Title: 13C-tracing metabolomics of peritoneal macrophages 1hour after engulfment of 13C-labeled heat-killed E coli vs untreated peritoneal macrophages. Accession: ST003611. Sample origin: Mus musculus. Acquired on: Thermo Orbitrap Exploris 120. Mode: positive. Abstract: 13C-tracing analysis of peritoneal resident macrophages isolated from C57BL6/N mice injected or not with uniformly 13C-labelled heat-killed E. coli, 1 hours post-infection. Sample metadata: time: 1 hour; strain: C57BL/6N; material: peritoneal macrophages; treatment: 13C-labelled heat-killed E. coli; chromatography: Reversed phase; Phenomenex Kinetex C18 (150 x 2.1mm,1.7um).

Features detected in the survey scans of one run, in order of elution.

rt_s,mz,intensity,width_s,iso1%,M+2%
216,154.134,2.0e5,2,-,-
216,125.107,2.0e5,3,-,-
216,180.124,1.7e5,3,-,-
216,178.109,1.5e5,2,-,-
216,150.103,1.4e5,2,-,-
216,208.156,1.3e5,2,-,-
216,190.109,1.2e5,3,-,-
216,166.134,1.2e5,3,-,-
216,164.118,9.0e4,2,-,-
216,127.123,7.8e4,3,-,-
216,233.151,7.6e4,2,-,-
216,218.140,6.1e4,2,-,-
216,139.123,6.1e4,1,-,-
216,129.102,6.0e4,7,-,-
216,171.160,5.6e4,15,-,-
216,111.522,6.5e4,2,-,-
217,90.977,1.3e6,3,-,-
217,98.512,8.7e5,3,-,-
219,101.035,6.7e5,2,-,-
219,788.559,1.4e5,6,-,-
219,96.068,1.3e5,2,-,-
219,142.098,1.2e5,3,-,-
219,128.118,1.2e6,1,-,-
219,110.071,1.2e6,1,-,-
219,97.076,1.1e6,1,-,-
219,126.103,1.1e6,1,-,-
219,113.071,8.9e5,1,-,-
219,111.092,8.2e5,1,-,-
219,101.071,7.8e5,1,-,-
219,163.098,6.9e5,1,6,-
219,112.087,6.9e5,1,-,-
219,153.114,6.5e5,1,7,-
219,122.071,4.5e5,2,-,-
219,99.092,4.1e5,1,-,-
219,123.079,3.9e5,5,-,-
219,165.113,3.9e5,1,-,-
219,167.129,3.8e5,1,-,-
219,155.129,3.7e5,2,-,-
219,151.098,3.6e5,1,-,-
219,140.082,3.2e5,3,-,-
219,161.082,3.2e5,1,-,-
219,138.103,3.0e5,3,-,-
219,136.087,2.9e5,2,-,-
219,113.108,2.9e5,1,-,-
219,149.082,2.8e5,2,-,-
219,95.061,2.6e5,1,-,-
219,192.124,2.1e5,2,-,-
219,169.145,2.1e5,1,-,-
219,140.118,2.0e5,4,-,-
219,177.113,1.9e5,1,-,-
219,175.098,1.9e5,2,-,-
219,114.103,1.8e5,5,-,-
219,179.129,1.7e5,2,-,-
219,107.061,1.6e5,2,-,-
219,202.109,1.5e5,1,-,-
219,109.076,1.5e5,1,-,-
219,179.093,1.5e5,1,-,-
219,181.145,1.4e5,1,-,-
219,190.109,1.4e5,1,-,-
219,148.087,1.3e5,2,-,-
219,150.103,1.3e5,2,-,-
219,208.156,1.2e5,4,-,-
219,160.074,1.2e5,3,-,-
219,200.093,1.1e5,2,-,-
219,188.093,1.1e5,3,-,-
219,206.140,1.1e5,2,-,-
219,204.124,9.8e4,2,-,-
219,138.066,9.5e4,1,-,-
219,154.098,9.3e4,2,-,-
219,119.082,8.3e4,2,-,-
219,108.068,8.3e4,1,-,-
219,167.093,8.2e4,5,-,-
219,170.093,7.6e4,6,-,-
219,165.077,7.5e4,1,-,-
219,193.145,7.5e4,3,-,-
219,176.106,7.1e4,4,-,-
219,210.171,7.0e4,3,-,-
219,189.113,6.6e4,3,-,-
219,220.156,6.3e4,3,-,-
219,156.150,5.8e4,2,-,-
219,152.082,5.8e4,4,-,-
220,689.497,8.0e4,2,-,-
220,112.112,9.8e4,39,-,-
220,107.967,1.0e5,5,-,-
220,614.179,5.8e4,4,-,-
221,116.107,1.6e5,56,-,-
221,326.877,8.0e4,2,-,-
221,218.920,7.2e4,3,-,-
221,362.926,5.7e5,2,-,-
221,430.914,4.4e5,2,-,-
221,118.123,1.8e5,4,-,-
221,520.509,1.5e5,6,45,-
221,243.942,1.3e5,3,-,-
221,634.877,6.7e4,1,-,-
221,762.503,5.6e4,4,-,-
221,610.185,1.3e6,4,52,32
221,158.964,1.0e6,4,-,-
221,560.502,9.6e5,4,42,8
221,116.144,5.6e5,11,-,-
221,294.939,5.0e5,2,-,-
221,121.966,3.2e5,4,-,-
221,122.097,3.2e5,50,-,-
221,216.923,2.3e5,3,-,-
221,498.901,1.9e5,2,-,-
221,559.517,1.6e5,4,-,-
221,828.553,1.5e5,6,-,-
221,242.925,1.3e5,2,-,-
221,566.889,9.9e4,2,-,-
221,194.118,9.5e4,3,-,-
221,105.043,8.8e4,4,-,-
221,352.898,7.7e4,2,-,-
221,67.799,6.3e4,4,-,-
221,145.979,5.9e4,3,-,-
221,69.045,8.8e5,84,-,-
221,538.520,6.6e5,5,38,-
221,553.390,4.8e5,4,33,-
221,213.142,2.9e5,19,-,-
221,123.965,1.9e5,4,-,-
221,103.956,1.3e5,3,-,-
221,788.520,8.2e4,3,-,-
221,789.562,6.4e4,5,-,-
221,918.542,6.3e4,1,-,-
221,889.499,5.7e4,5,-,-
222,98.512,1.0e6,2,-,-
222,150.128,4.8e5,82,11,-
222,830.568,2.5e5,7,60,-
222,850.555,2.2e5,5,49,-
222,171.186,1.7e5,2,-,-
222,876.571,1.3e5,4,-,-
222,429.240,1.2e5,2,-,-
222,176.143,1.1e5,4,-,-
222,803.544,9.8e4,1,-,-
222,454.293,9.7e4,2,-,-
222,742.573,8.7e4,6,-,-
222,105.954,8.0e4,5,-,-
222,116.082,7.5e4,3,-,-
222,858.599,7.5e4,3,-,-
222,793.544,7.4e4,3,-,-
222,537.536,6.7e4,2,-,-
222,797.084,6.1e4,2,-,-
222,162.907,5.9e4,8,-,-
222,854.568,5.8e4,2,-,-
222,764.521,5.6e4,2,-,-
222,99.056,1.0e6,1,-,-
222,124.087,9.9e5,1,-,-
222,126.103,9.3e5,3,-,-
222,101.071,8.4e5,2,-,-
222,97.076,6.5e5,3,-,-
222,113.071,4.9e5,2,-,-
222,772.526,2.1e5,6,64,-
222,149.023,1.4e5,2,-,-
222,816.589,1.3e5,5,-,-
222,798.542,1.0e5,3,-,-
222,783.069,9.3e4,3,-,-
222,753.589,7.7e4,3,-,-
222,413.885,7.3e4,2,-,-
222,138.066,6.9e4,1,-,-
222,741.561,6.8e4,5,-,-
222,785.086,6.3e4,4,-,-
222,834.526,6.1e4,2,-,-
222,136.112,6.0e4,4,-,-
222,164.143,5.9e4,58,-,-
222,128.118,1.1e6,2,-,-
222,87.092,1.0e6,2,-,-
222,153.114,6.6e5,3,-,-
222,111.092,6.4e5,3,-,-
222,140.068,4.9e5,1,-,-
222,804.552,4.6e5,7,53,-
222,224.988,2.9e5,1,-,-
222,158.096,1.6e5,93,-,-
222,304.300,1.3e5,1,-,-
222,833.589,1.1e5,6,-,-
222,345.897,9.3e4,2,-,-
222,173.201,8.7e4,2,-,-
222,754.062,7.1e4,3,-,-
222,743.576,7.1e4,5,-,-
222,537.338,7.1e4,2,-,-
222,136.062,6.7e4,2,-,-
223,118.086,8.0e5,1,-,-
223,100.112,4.8e5,1,-,-
223,829.555,6.9e4,7,-,-
223,332.331,6.2e4,2,-,-
223,907.531,5.7e4,3,-,-
223,407.847,2.0e5,2,-,-
223,284.331,7.7e4,2,-,-
223,750.544,9.7e5,4,45,-
223,813.685,9.1e5,5,56,19
223,746.571,5.5e5,6,-,-
223,790.559,4.8e5,2,40,-
223,768.589,4.0e5,8,53,-
223,731.607,3.4e5,5,44,-
223,754.537,3.1e5,6,51,-
223,811.604,3.1e5,4,-,-
223,78.175,2.7e5,1,-,-
223,84.510,2.7e5,3,-,-
223,795.609,2.5e5,2,58,-
223,222.954,2.5e5,1,-,-
223,536.335,2.5e5,3,-,-
223,812.543,2.3e5,2,-,-
223,398.842,1.8e5,3,-,-
223,770.570,1.8e5,3,-,-
223,730.575,1.8e5,3,-,-
223,762.529,1.7e5,2,-,-
223,757.556,1.7e5,6,-,-
223,838.560,1.7e5,1,39,-
223,836.544,1.6e5,2,-,-
223,740.557,1.4e5,6,-,-
223,834.601,1.4e5,3,-,-
223,701.560,1.4e5,1,-,-
223,87.401,1.3e5,2,-,-
223,811.670,1.3e5,1,-,-
223,716.523,1.2e5,3,-,-
223,785.653,1.2e5,1,-,-
223,814.633,1.2e5,1,-,-
223,385.333,1.2e5,1,-,-
223,78.287,1.0e5,1,-,-
223,84.622,1.0e5,2,-,-
223,778.576,1.0e5,2,-,-
223,837.620,1.0e5,3,-,-
223,788.672,1.0e5,2,-,-
223,790.624,9.5e4,2,-,-
223,775.605,6.7e4,2,-,-
223,224.989,1.3e6,2,-,-
223,182.962,9.3e5,2,-,-
223,221.994,5.8e5,2,-,-
223,806.570,5.4e5,5,55,-
223,747.610,4.7e5,4,-,-
223,719.543,3.3e5,3,-,-
223,702.544,1.5e5,3,-,-
223,788.544,1.5e5,1,-,-
223,184.073,1.3e5,1,-,-
224,354.932,6.8e5,2,-,-
224,383.789,5.2e5,2,-,-
224,133.032,4.3e5,2,-,-
224,341.924,4.1e5,4,-,-
224,123.040,1.2e6,2,-,-
224,169.046,9.4e5,2,-,-
224,255.939,8.3e5,1,-,-
224,114.558,7.6e5,2,-,-
224,177.981,6.9e5,2,-,-
224,131.035,6.6e5,1,-,-
224,481.223,5.2e5,4,42,-
224,189.489,5.2e5,2,-,-
224,400.242,5.1e5,6,-,-
224,69.994,4.7e5,5,-,-
224,318.908,4.5e5,1,-,-
224,128.019,4.2e5,3,-,-
224,198.085,3.6e5,2,-,-
224,168.976,3.5e5,2,-,-
224,388.342,3.3e5,2,-,-
224,174.957,2.0e5,3,-,-
224,133.530,1.3e6,2,-,-
224,101.509,1.3e6,3,-,-
224,94.547,1.2e6,2,-,-
224,145.954,1.2e6,2,-,-
224,119.528,1.1e6,3,-,-
224,91.006,1.1e6,2,-,-
224,185.997,1.1e6,2,-,-
224,329.919,9.5e5,8,-,-
224,307.900,8.7e5,2,-,-
224,228.008,8.5e5,2,-,-
224,83.038,8.4e5,1,-,-
224,163.965,7.4e5,2,-,-
224,91.009,7.1e5,4,-,-
224,242.011,7.1e5,2,-,-
224,290.887,6.8e5,1,-,-
224,187.981,6.7e5,2,-,-
224,296.965,6.7e5,1,-,-
224,83.536,6.6e5,2,-,-
224,101.011,6.4e5,3,-,-
224,157.989,6.4e5,2,-,-
224,784.583,5.8e5,5,-,-
224,92.504,5.4e5,3,-,-
224,478.330,5.1e5,5,-,-
224,153.033,4.8e5,2,-,-
224,471.241,4.7e5,2,-,-
224,208.015,4.6e5,2,-,-
224,120.526,4.5e5,3,-,-
224,101.010,4.4e5,1,-,-
224,183.010,4.3e5,3,-,-
224,392.280,4.0e5,2,-,-
224,134.530,3.9e5,2,-,-
224,246.161,3.4e5,1,-,-
224,290.913,3.1e5,2,-,-
224,832.585,2.5e5,5,-,-
224,719.578,2.4e5,2,-,-
224,772.586,2.0e5,3,-,-
224,746.606,1.2e6,3,-,-
224,732.555,1.1e6,4,35,-
224,108.518,1.0e6,3,-,-
224,291.885,1.0e6,2,-,-
224,112.517,9.9e5,3,-,-
224,143.981,9.4e5,3,-,-
224,158.972,9.3e5,2,-,-
224,332.911,8.8e5,2,-,-
224,181.014,8.5e5,2,-,-
224,184.485,7.5e5,3,-,-
224,399.266,7.3e5,4,-,-
224,182.980,7.1e5,1,-,-
224,430.748,6.4e5,4,54,-
224,794.606,6.4e5,4,-,-
224,304.902,6.4e5,1,-,-
224,758.570,6.3e5,4,-,-
224,331.914,6.1e5,2,-,-
224,402.263,5.6e5,2,-,-
224,389.727,4.9e5,6,-,-
224,766.575,4.8e5,6,48,-
224,132.032,4.5e5,4,-,-
224,204.020,4.4e5,2,-,-
224,133.975,4.0e5,6,-,-
224,504.345,3.8e5,2,-,-
224,145.981,3.7e5,2,-,-
224,420.266,3.7e5,4,-,-
224,508.377,3.6e5,3,-,-
224,488.227,3.6e5,2,-,-
224,450.727,3.6e5,3,-,-
224,121.023,3.4e5,8,-,-
224,404.236,2.3e5,2,-,-
225,120.026,1.3e6,3,-,-
225,431.756,1.1e6,4,-,-
225,312.943,9.0e5,2,-,-
225,288.893,8.6e5,1,-,-
225,110.542,8.1e5,2,-,-
225,104.030,7.3e5,2,-,-
225,401.761,6.0e5,4,-,-
225,78.999,5.4e5,4,-,-
225,313.929,5.1e5,5,-,-
225,706.539,5.0e5,4,-,-
225,102.509,4.1e5,2,-,-
225,772.622,4.0e5,4,-,-
225,408.727,3.3e5,1,-,-
225,289.927,3.2e5,4,-,-
225,98.961,2.6e5,2,-,-
225,787.669,2.3e5,4,-,-
225,167.986,1.2e6,2,-,-
225,131.035,1.1e6,1,-,-
225,117.960,1.1e6,2,-,-
225,154.486,1.0e6,2,-,-
225,130.035,9.3e5,2,-,-
225,428.269,7.2e5,3,54,-
225,118.029,7.0e5,2,-,-
225,91.028,6.4e5,2,-,-
225,400.748,6.1e5,5,-,-
225,407.258,6.1e5,2,-,-
225,493.729,6.0e5,4,63,-
225,203.022,6.0e5,6,-,-
225,69.994,5.5e5,2,-,-
225,190.978,5.4e5,4,-,-
225,417.847,5.1e5,2,-,-
225,407.825,4.8e5,2,-,-
225,718.575,4.0e5,5,-,-
225,481.722,3.8e5,3,57,-
225,411.758,3.6e5,2,-,-
225,407.249,3.5e5,2,-,-
225,144.957,3.4e5,3,-,-
225,131.055,3.3e5,2,-,-
225,92.006,3.0e5,2,-,-
225,142.984,2.7e5,3,-,-
225,142.987,2.6e5,4,-,-
225,69.495,2.1e5,3,-,-
225,371.264,1.0e6,2,33,-
225,163.491,9.6e5,2,-,-
225,182.980,8.5e5,3,-,-
225,175.492,7.5e5,2,-,-
225,70.013,7.2e5,2,-,-
225,119.514,7.0e5,3,-,-
225,163.984,6.9e5,5,-,-
225,113.519,6.8e5,4,-,-
225,391.778,6.5e5,3,-,-
225,174.999,6.4e5,2,-,-
225,172.977,6.3e5,9,-,-
225,154.986,5.8e5,3,-,-
225,119.029,5.7e5,1,-,-
225,424.766,5.1e5,4,-,-
225,406.758,5.0e5,5,-,-
225,421.227,4.6e5,2,-,-
225,79.018,4.5e5,3,-,-
225,281.651,4.3e5,4,-,-
225,161.995,4.0e5,5,-,-
225,430.214,3.6e5,3,-,-
225,227.944,3.6e5,3,-,-
225,142.978,2.8e5,1,-,-
225,385.754,2.7e5,1,-,-
225,792.590,1.9e5,4,-,-
225,415.261,9.5e5,5,-,-
225,419.250,7.6e5,5,67,-
225,131.022,6.1e5,2,-,-
225,412.777,4.9e5,3,-,-
225,398.341,4.1e5,5,-,-
225,441.811,3.5e5,5,-,-
225,394.748,2.4e5,2,-,-
226,129.536,8.1e5,3,-,-
226,787.392,7.4e5,2,-,-
226,123.049,6.2e5,3,-,-
226,432.764,4.5e5,4,-,-
226,82.022,3.9e5,2,-,-
226,393.740,1.2e6,4,-,-
226,149.988,8.9e5,3,-,-
226,480.721,8.4e5,5,-,-
226,386.750,6.2e5,2,-,-
